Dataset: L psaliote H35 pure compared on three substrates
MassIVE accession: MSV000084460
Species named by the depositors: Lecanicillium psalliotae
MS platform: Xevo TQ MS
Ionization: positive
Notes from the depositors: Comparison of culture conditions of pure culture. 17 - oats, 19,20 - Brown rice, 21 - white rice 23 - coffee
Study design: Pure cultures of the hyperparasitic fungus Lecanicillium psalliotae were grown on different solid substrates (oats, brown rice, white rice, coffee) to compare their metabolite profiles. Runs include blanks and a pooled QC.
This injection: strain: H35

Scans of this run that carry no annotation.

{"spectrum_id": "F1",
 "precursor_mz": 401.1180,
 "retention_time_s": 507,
 "peakList": [[131.9957, 46], [133.1590, 97], [141.9622, 70], [212.1432, 73], [275.9203, 65], [283.2447, 40], [311.2996, 49], [318.8520, 100], [326.9700, 40], [362.2947, 40]]}

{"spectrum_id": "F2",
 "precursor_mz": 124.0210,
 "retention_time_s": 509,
 "peakList": [[75.1094, 72], [83.0641, 45], [106.0654, 42], [107.0409, 62], [107.0604, 100], [108.0648, 50]]}

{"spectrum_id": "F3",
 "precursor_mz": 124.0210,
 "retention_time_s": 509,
 "peakList": [[102.1242, 59], [108.0708, 100], [122.0813, 32]]}

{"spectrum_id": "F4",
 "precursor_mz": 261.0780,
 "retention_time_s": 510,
 "peakList": [[105.0876, 65], [105.9512, 44], [112.8805, 52], [132.9991, 53], [134.0124, 100], [166.1505, 38], [222.0929, 38], [240.0911, 49], [242.7959, 36], [243.1049, 99]]}

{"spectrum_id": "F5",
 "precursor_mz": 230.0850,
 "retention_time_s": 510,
 "peakList": [[102.9537, 49], [103.9646, 70], [148.0809, 100], [148.0893, 37], [149.0608, 54], [172.0835, 35], [189.0496, 23], [189.1065, 29], [189.1219, 25], [215.0899, 40]]}

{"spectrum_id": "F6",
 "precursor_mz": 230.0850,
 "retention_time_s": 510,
 "peakList": [[106.0711, 100], [148.0835, 40], [149.0761, 25], [189.1175, 22], [190.0901, 31], [191.0991, 31], [192.0348, 28], [195.0232, 38], [213.1069, 26], [214.1153, 39]]}

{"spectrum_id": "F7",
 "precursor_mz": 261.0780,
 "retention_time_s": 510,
 "peakList": [[133.0058, 100], [134.9912, 31], [156.0733, 78], [168.8689, 19], [191.0043, 56], [219.0709, 18], [221.0830, 36], [222.0832, 22], [223.0837, 24], [233.0902, 60]]}

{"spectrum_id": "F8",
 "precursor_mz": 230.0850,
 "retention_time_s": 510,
 "peakList": [[148.0805, 100], [148.1074, 7], [149.0656, 11], [174.1251, 13], [189.1105, 30], [189.1269, 14], [190.0638, 15], [190.1115, 22], [191.1230, 9]]}

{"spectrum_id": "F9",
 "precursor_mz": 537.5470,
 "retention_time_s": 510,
 "peakList": [[82.9404, 4], [133.0892, 5], [276.7226, 3], [281.2953, 38], [282.2781, 100], [283.2861, 15], [284.2888, 3], [299.3047, 32], [347.3977, 3], [519.5219, 3]]}

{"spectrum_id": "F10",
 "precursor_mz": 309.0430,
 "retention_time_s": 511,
 "peakList": [[210.0133, 13], [227.0301, 24], [250.9685, 11], [266.9976, 88], [268.0039, 28], [268.0613, 100], [268.9882, 46], [269.9735, 11], [270.0553, 44], [270.2775, 18]]}

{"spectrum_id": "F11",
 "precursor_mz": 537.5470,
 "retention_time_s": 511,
 "peakList": [[89.0596, 6], [281.2958, 34], [282.2783, 100], [283.2759, 6], [283.2890, 9], [299.3062, 33], [327.2031, 6], [413.8075, 6], [496.1256, 4], [537.5416, 9]]}

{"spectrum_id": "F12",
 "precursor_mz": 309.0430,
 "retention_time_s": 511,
 "peakList": [[210.0093, 7], [266.9994, 48], [268.0015, 20], [268.0602, 100], [268.9801, 22], [269.0038, 6], [269.0619, 12], [269.9837, 14], [270.0612, 30], [270.2787, 22]]}

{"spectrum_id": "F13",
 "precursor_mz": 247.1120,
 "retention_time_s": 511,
 "peakList": [[124.0875, 100], [125.0953, 11], [148.0944, 11], [165.1128, 11], [189.1108, 7], [205.0765, 7], [207.0364, 6], [210.0141, 3]]}

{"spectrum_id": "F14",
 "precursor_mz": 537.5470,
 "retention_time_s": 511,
 "peakList": [[89.0561, 6], [177.1130, 3], [276.7377, 4], [281.2934, 36], [282.2796, 100], [283.2817, 10], [299.3075, 29], [300.3051, 5], [495.1160, 4], [537.5483, 6]]}

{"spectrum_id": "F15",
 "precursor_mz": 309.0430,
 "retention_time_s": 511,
 "peakList": [[211.0117, 18], [266.9958, 73], [267.9989, 34], [268.0615, 100], [268.9778, 16], [269.0618, 13], [269.9835, 13], [270.0586, 59], [270.2809, 16], [271.0634, 11]]}

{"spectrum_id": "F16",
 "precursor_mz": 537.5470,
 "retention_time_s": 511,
 "peakList": [[253.2595, 11], [281.2924, 25], [281.3057, 10], [282.2800, 100], [283.2822, 18], [299.3047, 40], [301.3228, 6], [309.3452, 3], [327.2041, 3], [413.8064, 4]]}

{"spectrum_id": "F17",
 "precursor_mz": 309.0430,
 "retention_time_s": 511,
 "peakList": [[266.9910, 24], [267.0056, 15], [268.0063, 16], [268.0613, 100], [268.9772, 16], [268.9907, 13], [269.0059, 11], [269.9842, 16], [270.0617, 60], [270.2783, 24]]}

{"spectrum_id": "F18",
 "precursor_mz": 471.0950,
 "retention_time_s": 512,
 "peakList": [[57.0695, 7], [116.0551, 44], [116.8756, 8], [172.1139, 100], [176.8359, 10], [268.0224, 14], [268.9675, 11], [323.3781, 16], [372.1413, 6], [425.2741, 7]]}

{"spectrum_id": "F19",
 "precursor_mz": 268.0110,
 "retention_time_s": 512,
 "peakList": [[186.0087, 42], [194.1911, 31], [210.0088, 48], [211.0017, 28], [212.0062, 30], [212.9981, 38], [227.0410, 100], [228.2309, 29], [229.0331, 50], [251.0361, 35]]}

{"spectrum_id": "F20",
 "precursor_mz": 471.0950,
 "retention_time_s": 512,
 "peakList": [[116.0546, 32], [128.1400, 16], [172.1141, 100], [173.1253, 11], [194.9102, 13], [268.0277, 16], [317.2002, 11], [352.1808, 14], [354.3199, 15], [395.1641, 15]]}

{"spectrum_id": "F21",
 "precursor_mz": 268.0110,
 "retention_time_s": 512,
 "peakList": [[125.9043, 27], [172.0756, 28], [184.8863, 21], [210.0106, 28], [210.9912, 36], [211.0083, 43], [212.0052, 28], [227.0361, 100], [229.0385, 23], [250.1153, 66]]}

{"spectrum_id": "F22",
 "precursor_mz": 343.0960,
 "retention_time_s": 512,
 "peakList": [[111.0449, 100], [188.1427, 14], [228.0311, 13], [242.0795, 28], [281.1137, 11], [301.0779, 38], [301.1646, 9], [302.0826, 16], [303.0932, 21], [303.1422, 9]]}

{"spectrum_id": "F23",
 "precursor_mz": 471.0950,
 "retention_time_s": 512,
 "peakList": [[116.0556, 36], [119.1521, 13], [128.1409, 26], [172.1149, 100], [173.1170, 35], [190.0599, 19], [268.0233, 32], [270.0119, 11], [407.2136, 11], [426.3621, 9]]}

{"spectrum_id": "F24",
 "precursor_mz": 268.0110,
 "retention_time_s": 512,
 "peakList": [[210.0025, 100], [210.0176, 21], [212.0103, 42], [227.0235, 29], [227.0359, 26], [228.0366, 41], [229.0338, 52], [230.1352, 39], [231.0989, 23], [252.0431, 22]]}

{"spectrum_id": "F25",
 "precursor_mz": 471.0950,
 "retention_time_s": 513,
 "peakList": [[57.0703, 7], [116.0533, 26], [128.1415, 8], [172.1154, 100], [190.0685, 6], [268.0205, 7], [270.0254, 6], [369.2629, 8], [372.1604, 9], [430.1174, 16]]}

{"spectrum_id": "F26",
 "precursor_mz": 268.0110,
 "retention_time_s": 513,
 "peakList": [[156.8866, 29], [186.9563, 51], [189.1092, 39], [200.1431, 52], [210.0010, 29], [212.0121, 46], [229.0343, 66], [230.1402, 100], [231.1181, 91], [251.0331, 31]]}

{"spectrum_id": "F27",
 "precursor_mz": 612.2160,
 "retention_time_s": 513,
 "peakList": [[221.0851, 41], [222.0855, 24], [266.9992, 40], [267.9994, 22], [281.0504, 29], [282.0534, 23], [355.0698, 80], [356.0705, 100], [357.0685, 96], [358.0683, 25]]}

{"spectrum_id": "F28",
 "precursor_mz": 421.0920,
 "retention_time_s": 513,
 "peakList": [[158.9663, 20], [270.1974, 27], [293.1474, 18], [300.8592, 19], [343.1285, 100], [357.1455, 60], [375.3181, 23], [401.9860, 28], [402.9653, 19], [402.9989, 20]]}

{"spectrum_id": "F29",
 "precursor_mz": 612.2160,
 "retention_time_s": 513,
 "peakList": [[221.0840, 37], [222.0852, 22], [266.9993, 32], [267.9998, 21], [281.0521, 30], [282.0508, 24], [355.0699, 84], [356.0695, 100], [357.0670, 92], [358.0674, 23]]}

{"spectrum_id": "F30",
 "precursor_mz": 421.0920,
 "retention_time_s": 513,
 "peakList": [[90.9760, 33], [132.9856, 44], [135.0084, 15], [295.1339, 12], [343.1334, 100], [383.2305, 14], [386.9483, 12], [401.9834, 96], [402.9843, 82], [403.0221, 42]]}

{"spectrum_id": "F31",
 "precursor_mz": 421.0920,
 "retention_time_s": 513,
 "peakList": [[90.9791, 43], [273.2254, 28], [323.1235, 19], [340.1607, 22], [343.1322, 40], [382.9760, 22], [401.9894, 54], [402.9716, 25], [402.9880, 100], [403.9811, 19]]}

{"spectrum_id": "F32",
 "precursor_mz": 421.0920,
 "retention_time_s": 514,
 "peakList": [[83.0878, 29], [248.8269, 16], [343.1311, 45], [349.0970, 25], [366.1588, 14], [375.1017, 19], [401.9947, 100], [402.9889, 36], [403.0233, 30], [403.9862, 17]]}

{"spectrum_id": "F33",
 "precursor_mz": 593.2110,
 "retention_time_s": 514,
 "peakList": [[155.0673, 40], [305.0647, 38], [352.3603, 22], [356.0614, 35], [385.1875, 32], [485.3331, 22], [518.0868, 26], [547.1802, 100], [549.1863, 37], [551.8104, 24]]}

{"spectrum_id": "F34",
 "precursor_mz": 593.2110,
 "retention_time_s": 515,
 "peakList": [[89.0608, 29], [156.9865, 42], [189.0438, 25], [267.9957, 29], [335.0967, 100], [355.0739, 77], [355.1541, 44], [401.9946, 26], [508.1669, 34], [548.1797, 39]]}

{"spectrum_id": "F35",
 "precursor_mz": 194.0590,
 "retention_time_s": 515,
 "peakList": [[114.9765, 45], [121.0287, 60], [135.0440, 100], [135.0914, 16], [135.1008, 22], [136.1070, 41], [157.0032, 16], [165.0685, 14]]}

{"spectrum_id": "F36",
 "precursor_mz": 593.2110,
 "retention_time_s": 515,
 "peakList": [[221.0755, 19], [281.0543, 23], [310.3105, 32], [355.0730, 32], [356.0773, 32], [357.0583, 16], [488.4960, 16], [547.1793, 44], [555.0854, 61], [593.2149, 100]]}

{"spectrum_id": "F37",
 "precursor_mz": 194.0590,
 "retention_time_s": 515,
 "peakList": [[107.0478, 40], [115.9574, 42], [119.0428, 49], [134.9946, 80], [135.0386, 77], [135.0511, 100], [135.0895, 55], [136.0773, 95], [149.0283, 64], [153.0061, 41]]}

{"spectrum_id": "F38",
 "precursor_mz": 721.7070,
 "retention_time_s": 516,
 "peakList": [[334.3056, 11], [369.0223, 10], [380.3159, 100], [439.3843, 12], [439.4072, 8], [440.3850, 10], [676.2179, 8], [680.4191, 10], [684.8903, 10], [708.3844, 14]]}

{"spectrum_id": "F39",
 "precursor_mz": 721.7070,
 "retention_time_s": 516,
 "peakList": [[133.0862, 87], [261.0455, 66], [296.0807, 65], [302.8180, 93], [432.6802, 89], [439.3892, 77], [535.6479, 70], [578.0190, 100], [615.1953, 62], [657.9244, 69]]}

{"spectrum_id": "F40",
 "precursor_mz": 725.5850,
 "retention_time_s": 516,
 "peakList": [[73.0299, 43], [89.0594, 42], [214.9232, 100], [275.8175, 74], [302.8222, 93], [347.8178, 59], [472.2266, 55], [522.4813, 83], [666.8522, 39], [702.5717, 59]]}

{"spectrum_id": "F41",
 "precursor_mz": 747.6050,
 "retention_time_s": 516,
 "peakList": [[89.0611, 76], [133.0872, 75], [138.0401, 78], [139.0322, 100], [214.9206, 53], [230.8834, 49], [302.7066, 61], [634.6300, 49], [672.7713, 67], [739.9009, 50]]}

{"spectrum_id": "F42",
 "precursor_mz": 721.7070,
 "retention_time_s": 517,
 "peakList": [[137.0461, 59], [183.0567, 58], [196.0900, 100], [253.0467, 53], [302.8213, 66], [347.8214, 67], [380.3146, 78], [470.1607, 61], [573.2374, 58], [696.9806, 65]]}

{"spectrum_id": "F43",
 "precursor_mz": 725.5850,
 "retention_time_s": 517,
 "peakList": [[89.0615, 88], [133.0868, 94], [139.0332, 100], [152.0568, 83], [198.0718, 51], [204.0707, 59], [302.8174, 100], [346.0975, 52], [347.8170, 62], [705.6187, 60]]}

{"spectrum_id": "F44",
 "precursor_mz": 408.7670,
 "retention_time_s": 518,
 "peakList": [[246.8571, 52], [256.8633, 64], [262.8492, 54], [290.2940, 100], [299.3707, 54], [310.2054, 76], [326.8029, 43], [327.2153, 68], [350.8340, 40], [368.2402, 42]]}

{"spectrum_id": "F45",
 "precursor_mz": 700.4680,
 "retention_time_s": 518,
 "peakList": [[58.0412, 60], [135.1173, 73], [138.0293, 100], [218.0204, 72], [248.0418, 77], [489.1568, 90], [523.6539, 84], [525.1752, 64], [655.3246, 78], [695.9356, 67]]}

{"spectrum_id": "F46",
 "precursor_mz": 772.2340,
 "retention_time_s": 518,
 "peakList": [[386.3859, 55], [455.6601, 100], [487.5657, 39], [547.0593, 97], [595.1973, 88], [651.4725, 48], [666.8258, 40], [690.0396, 48], [692.0435, 69], [709.9634, 68]]}

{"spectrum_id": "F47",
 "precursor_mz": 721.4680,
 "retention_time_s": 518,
 "peakList": [[503.7516, 65], [512.0917, 99], [528.5964, 60], [529.2181, 57], [540.0764, 61], [556.9861, 60], [558.2999, 100], [628.2651, 53], [706.6318, 56], [713.0104, 61]]}

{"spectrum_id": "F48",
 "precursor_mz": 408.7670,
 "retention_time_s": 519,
 "peakList": [[246.8553, 34], [246.8699, 39], [260.8352, 68], [282.3120, 40], [286.3231, 40], [326.7939, 39], [327.2093, 100], [345.2257, 45], [350.8360, 45], [368.2397, 79]]}

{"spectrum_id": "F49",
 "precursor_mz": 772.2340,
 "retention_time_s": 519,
 "peakList": [[218.2731, 100], [485.3505, 93], [513.1362, 37], [545.6498, 46], [552.6851, 39], [569.0045, 52], [598.5577, 39], [611.1313, 40], [666.1212, 52], [693.1185, 35]]}

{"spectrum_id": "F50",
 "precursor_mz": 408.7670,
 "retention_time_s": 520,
 "peakList": [[282.3058, 26], [306.3129, 23], [311.8857, 19], [325.2031, 20], [325.8265, 27], [326.8100, 16], [327.2116, 100], [368.2375, 57], [369.2508, 16], [396.7466, 16]]}

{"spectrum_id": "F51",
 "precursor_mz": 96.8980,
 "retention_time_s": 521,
 "peakList": [[50.8797, 79], [53.1044, 39], [69.4331, 40], [72.4492, 48], [75.8331, 43], [78.3368, 35], [79.4388, 100], [87.5126, 39], [91.9985, 34]]}

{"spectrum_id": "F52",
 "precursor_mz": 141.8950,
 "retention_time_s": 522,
 "peakList": [[60.9875, 17], [99.9600, 3], [102.0137, 100], [103.0197, 3], [103.9555, 81], [120.0195, 8]]}

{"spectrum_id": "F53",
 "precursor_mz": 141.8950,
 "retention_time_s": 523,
 "peakList": [[60.9867, 10], [102.0121, 100], [103.9562, 71], [104.0197, 5], [120.0221, 9]]}

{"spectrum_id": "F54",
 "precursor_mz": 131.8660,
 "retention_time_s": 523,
 "peakList": [[83.9358, 15], [88.0051, 31], [100.0145, 30], [100.9599, 18], [113.9657, 100], [114.9582, 23], [120.0669, 26]]}

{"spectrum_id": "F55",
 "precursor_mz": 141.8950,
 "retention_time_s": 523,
 "peakList": [[60.9869, 18], [62.9312, 3], [102.0145, 100], [103.0196, 4], [103.9576, 40], [104.0078, 3], [120.0259, 8]]}

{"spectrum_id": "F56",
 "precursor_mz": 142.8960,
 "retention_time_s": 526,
 "peakList": [[60.9844, 6], [60.9887, 11], [102.0125, 100], [102.0574, 3], [102.1165, 3], [103.0168, 5], [103.9546, 37], [105.9502, 7], [120.0258, 3]]}

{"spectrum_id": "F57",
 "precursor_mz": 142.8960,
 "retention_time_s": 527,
 "peakList": [[60.9867, 29], [63.9289, 3], [102.0136, 100], [103.0166, 8], [103.9567, 37], [105.9611, 5], [120.0250, 5]]}

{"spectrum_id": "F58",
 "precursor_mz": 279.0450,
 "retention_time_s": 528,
 "peakList": [[136.9080, 18], [153.9086, 13], [169.9215, 27], [172.8723, 15], [174.9065, 25], [195.9154, 18], [201.0317, 24], [201.0463, 100], [213.8872, 36], [241.8885, 14]]}

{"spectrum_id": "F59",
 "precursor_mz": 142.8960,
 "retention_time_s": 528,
 "peakList": [[60.9888, 14], [102.0126, 100], [102.1171, 3], [103.0137, 4], [103.9554, 23], [120.0254, 6]]}

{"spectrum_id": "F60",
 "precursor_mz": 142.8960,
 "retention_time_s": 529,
 "peakList": [[60.9867, 20], [102.0140, 100], [103.0129, 7], [103.9555, 35], [105.9539, 6], [120.0237, 17]]}
